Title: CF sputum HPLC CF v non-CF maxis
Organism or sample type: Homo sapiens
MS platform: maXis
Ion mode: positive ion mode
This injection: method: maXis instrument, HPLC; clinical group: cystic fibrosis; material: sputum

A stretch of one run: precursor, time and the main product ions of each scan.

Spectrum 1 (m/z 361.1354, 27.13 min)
| Product m/z | RA [%] |
| :-: | :-: |
| 258.0023 | 42 |
| 257.1371 | 19 |
| 256.0047 | 100 |
| 203.0899 | 14 |
| 196.1025 | 62 |
| 175.1014 | 14 |
| 174.0923 | 22 |
| 169.0770 | 20 |
| 146.0963 | 20 |
| 144.0834 | 13 |

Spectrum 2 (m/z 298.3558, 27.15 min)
| Product m/z | RA [%] |
| :-: | :-: |
| 283.2840 | 3 |
| 218.9957 | 3 |
| 187.2267 | 14 |
| 186.2216 | 100 |
| 184.2042 | 11 |
| 159.1938 | 11 |
| 158.1905 | 96 |
| 156.1741 | 9 |
| 134.8656 | 3 |
| 109.1039 | 4 |

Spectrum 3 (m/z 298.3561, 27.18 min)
| Product m/z | RA [%] |
| :-: | :-: |
| 191.9679 | 4 |
| 187.2255 | 14 |
| 186.2218 | 89 |
| 186.1591 | 5 |
| 185.2055 | 4 |
| 184.2042 | 6 |
| 159.1934 | 15 |
| 158.1908 | 100 |
| 156.1734 | 9 |
| 142.0349 | 4 |

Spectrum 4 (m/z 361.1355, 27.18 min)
| Product m/z | RA [%] |
| :-: | :-: |
| 352.1222 | 13 |
| 258.0004 | 78 |
| 257.0056 | 21 |
| 256.0044 | 100 |
| 196.1034 | 34 |
| 188.1053 | 16 |
| 174.0923 | 29 |
| 169.0795 | 16 |
| 158.9784 | 20 |
| 144.0794 | 14 |

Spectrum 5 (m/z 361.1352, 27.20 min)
| Product m/z | RA [%] |
| :-: | :-: |
| 258.0003 | 52 |
| 257.0056 | 16 |
| 256.0038 | 100 |
| 210.1157 | 15 |
| 196.1038 | 55 |
| 189.0927 | 17 |
| 175.0950 | 12 |
| 174.0928 | 21 |
| 169.0787 | 14 |
| 158.9767 | 20 |

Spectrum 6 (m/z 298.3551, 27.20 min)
| Product m/z | RA [%] |
| :-: | :-: |
| 187.2246 | 31 |
| 186.2215 | 63 |
| 184.2042 | 15 |
| 159.1904 | 11 |
| 158.1913 | 100 |
| 156.1741 | 19 |
| 146.0651 | 9 |
| 133.0670 | 15 |
| 116.9845 | 9 |
| 105.0691 | 10 |

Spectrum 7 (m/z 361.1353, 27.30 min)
| Product m/z | RA [%] |
| :-: | :-: |
| 326.0902 | 11 |
| 258.0020 | 44 |
| 257.1390 | 17 |
| 257.0050 | 15 |
| 256.0045 | 100 |
| 196.1027 | 31 |
| 186.9691 | 10 |
| 174.0913 | 23 |
| 169.0791 | 12 |
| 158.9757 | 10 |

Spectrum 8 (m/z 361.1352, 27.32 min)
| Product m/z | RA [%] |
| :-: | :-: |
| 259.9995 | 15 |
| 259.0044 | 10 |
| 258.0013 | 51 |
| 257.0056 | 11 |
| 256.0038 | 100 |
| 196.1031 | 41 |
| 189.0932 | 10 |
| 174.0912 | 16 |
| 169.0794 | 9 |
| 158.9751 | 16 |

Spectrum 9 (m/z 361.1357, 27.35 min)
| Product m/z | RA [%] |
| :-: | :-: |
| 259.9976 | 16 |
| 258.0004 | 81 |
| 257.0066 | 16 |
| 256.0046 | 100 |
| 196.1035 | 45 |
| 189.0933 | 14 |
| 188.9665 | 12 |
| 175.0950 | 16 |
| 174.0904 | 23 |
| 158.9760 | 13 |

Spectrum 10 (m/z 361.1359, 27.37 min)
| Product m/z | RA [%] |
| :-: | :-: |
| 348.1830 | 11 |
| 325.0966 | 15 |
| 259.9977 | 15 |
| 258.0014 | 61 |
| 257.0074 | 16 |
| 256.0037 | 100 |
| 196.1033 | 46 |
| 189.0919 | 16 |
| 175.0965 | 12 |
| 169.0779 | 12 |

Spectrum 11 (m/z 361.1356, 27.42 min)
| Product m/z | RA [%] |
| :-: | :-: |
| 348.1761 | 14 |
| 258.0011 | 74 |
| 257.0057 | 17 |
| 256.0043 | 100 |
| 196.1030 | 38 |
| 189.0928 | 25 |
| 188.1062 | 13 |
| 175.0992 | 13 |
| 174.0914 | 19 |
| 169.0780 | 14 |

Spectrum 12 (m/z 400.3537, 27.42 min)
| Product m/z | RA [%] |
| :-: | :-: |
| 341.2722 | 13 |
| 296.2955 | 18 |
| 284.2720 | 14 |
| 283.2623 | 100 |
| 267.1236 | 12 |
| 241.9913 | 13 |
| 184.0780 | 13 |
| 183.0419 | 12 |
| 164.1191 | 11 |
| 135.1151 | 11 |

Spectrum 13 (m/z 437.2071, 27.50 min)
| Product m/z | RA [%] |
| :-: | :-: |
| 304.1258 | 30 |
| 303.1176 | 53 |
| 274.0876 | 33 |
| 242.2222 | 52 |
| 241.2147 | 100 |
| 207.1021 | 29 |
| 149.0912 | 29 |
| 146.9795 | 30 |
| 135.0781 | 42 |
| 120.0905 | 32 |

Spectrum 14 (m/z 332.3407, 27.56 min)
| Product m/z | RA [%] |
| :-: | :-: |
| 330.3269 | 7 |
| 284.2886 | 10 |
| 275.2406 | 8 |
| 241.2730 | 39 |
| 240.2679 | 100 |
| 208.9687 | 7 |
| 92.0575 | 9 |
| 91.0559 | 36 |
| 90.9276 | 7 |
| 77.0259 | 8 |

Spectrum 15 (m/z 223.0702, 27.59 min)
| Product m/z | RA [%] |
| :-: | :-: |
| 210.0144 | 17 |
| 209.0122 | 100 |
| 208.0271 | 14 |
| 207.0320 | 26 |
| 196.9755 | 14 |
| 191.9997 | 19 |
| 191.0021 | 68 |
| 189.0202 | 15 |
| 180.9805 | 13 |
| 151.0232 | 23 |

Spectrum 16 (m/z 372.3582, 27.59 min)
| Product m/z | RA [%] |
| :-: | :-: |
| 320.1021 | 2 |
| 285.2736 | 4 |
| 284.2680 | 20 |
| 283.2623 | 100 |
| 283.1890 | 3 |
| 269.2673 | 5 |
| 268.2624 | 12 |
| 240.2902 | 2 |
| 148.1217 | 2 |
| 127.0088 | 3 |

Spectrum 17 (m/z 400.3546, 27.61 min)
| Product m/z | RA [%] |
| :-: | :-: |
| 341.2671 | 74 |
| 311.3170 | 19 |
| 310.3101 | 32 |
| 283.2621 | 31 |
| 239.2354 | 25 |
| 162.1184 | 15 |
| 145.1042 | 24 |
| 144.1020 | 100 |
| 137.1326 | 16 |
| 109.1011 | 15 |

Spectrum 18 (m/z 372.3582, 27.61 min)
| Product m/z | RA [%] |
| :-: | :-: |
| 310.3112 | 3 |
| 285.2708 | 4 |
| 284.2645 | 19 |
| 283.2628 | 100 |
| 269.2721 | 2 |
| 268.2616 | 14 |
| 264.2633 | 2 |
| 241.2094 | 2 |
| 110.1023 | 4 |
| 99.1176 | 2 |

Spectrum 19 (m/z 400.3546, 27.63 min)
| Product m/z | RA [%] |
| :-: | :-: |
| 342.2750 | 32 |
| 341.2686 | 33 |
| 310.3096 | 38 |
| 296.2962 | 36 |
| 283.2638 | 38 |
| 257.2433 | 48 |
| 239.2381 | 35 |
| 184.0716 | 71 |
| 144.1022 | 100 |
| 85.0306 | 40 |

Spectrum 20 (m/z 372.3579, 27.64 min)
| Product m/z | RA [%] |
| :-: | :-: |
| 370.3469 | 2 |
| 284.2666 | 26 |
| 283.2627 | 100 |
| 278.1409 | 2 |
| 268.2634 | 11 |
| 265.0558 | 2 |
| 238.9361 | 3 |
| 211.2107 | 2 |
| 134.1001 | 2 |
| 125.1226 | 2 |

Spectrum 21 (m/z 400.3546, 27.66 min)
| Product m/z | RA [%] |
| :-: | :-: |
| 341.2667 | 33 |
| 310.3111 | 45 |
| 309.2763 | 20 |
| 283.2638 | 59 |
| 257.2478 | 21 |
| 239.2373 | 33 |
| 184.0760 | 24 |
| 144.1023 | 100 |
| 123.1161 | 19 |
| 109.1012 | 25 |

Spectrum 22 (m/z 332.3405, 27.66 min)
| Product m/z | RA [%] |
| :-: | :-: |
| 243.2796 | 5 |
| 241.2715 | 6 |
| 240.2676 | 100 |
| 212.1682 | 6 |
| 203.0338 | 5 |
| 158.9745 | 5 |
| 136.1106 | 6 |
| 119.0882 | 6 |
| 107.0469 | 6 |
| 91.0550 | 36 |

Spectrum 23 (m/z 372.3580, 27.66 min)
| Product m/z | RA [%] |
| :-: | :-: |
| 310.3139 | 3 |
| 285.2690 | 4 |
| 284.2665 | 15 |
| 283.2635 | 100 |
| 282.2728 | 3 |
| 269.2636 | 4 |
| 268.2630 | 15 |
| 153.0645 | 3 |
| 135.1151 | 3 |
| 121.1014 | 3 |

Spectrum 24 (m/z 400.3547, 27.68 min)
| Product m/z | RA [%] |
| :-: | :-: |
| 341.2680 | 50 |
| 311.3136 | 12 |
| 310.3080 | 34 |
| 296.2945 | 14 |
| 283.2608 | 14 |
| 239.2372 | 27 |
| 144.1018 | 100 |
| 109.1005 | 16 |
| 95.0864 | 18 |
| 85.0281 | 14 |

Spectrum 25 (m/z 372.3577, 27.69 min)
| Product m/z | RA [%] |
| :-: | :-: |
| 285.2680 | 3 |
| 284.2652 | 28 |
| 283.2636 | 100 |
| 283.2003 | 2 |
| 270.2713 | 3 |
| 269.2662 | 3 |
| 268.2670 | 10 |
| 176.9923 | 2 |
| 163.1526 | 3 |
| 95.0856 | 3 |

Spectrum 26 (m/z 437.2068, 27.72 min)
| Product m/z | RA [%] |
| :-: | :-: |
| 303.1176 | 100 |
| 286.3070 | 78 |
| 252.1313 | 81 |
| 241.2174 | 81 |
| 237.0515 | 72 |
| 221.0601 | 72 |
| 156.0701 | 78 |
| 140.0789 | 94 |
| 97.1031 | 75 |
| 96.0871 | 72 |

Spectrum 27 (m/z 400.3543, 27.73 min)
| Product m/z | RA [%] |
| :-: | :-: |
| 311.3104 | 31 |
| 310.3086 | 100 |
| 309.2809 | 32 |
| 283.2619 | 39 |
| 257.2423 | 22 |
| 239.2342 | 32 |
| 184.0699 | 26 |
| 144.1021 | 88 |
| 129.0904 | 22 |
| 123.1203 | 21 |

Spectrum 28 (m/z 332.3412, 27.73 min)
| Product m/z | RA [%] |
| :-: | :-: |
| 241.2699 | 27 |
| 240.2682 | 100 |
| 238.0397 | 10 |
| 218.8634 | 6 |
| 150.1296 | 6 |
| 132.0544 | 7 |
| 125.0626 | 6 |
| 121.0948 | 6 |
| 92.0592 | 17 |
| 91.0548 | 37 |

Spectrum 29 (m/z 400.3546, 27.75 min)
| Product m/z | RA [%] |
| :-: | :-: |
| 341.2685 | 21 |
| 311.3130 | 51 |
| 310.3123 | 100 |
| 310.2792 | 26 |
| 309.2798 | 61 |
| 296.2951 | 28 |
| 284.2620 | 33 |
| 283.2619 | 52 |
| 184.0724 | 25 |
| 144.1019 | 57 |

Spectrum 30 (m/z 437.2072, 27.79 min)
| Product m/z | RA [%] |
| :-: | :-: |
| 321.1522 | 69 |
| 303.1199 | 82 |
| 269.1367 | 72 |
| 241.2112 | 100 |
| 237.0634 | 74 |
| 225.0685 | 59 |
| 220.1092 | 59 |
| 199.1039 | 62 |
| 137.0423 | 69 |
| 132.0407 | 67 |
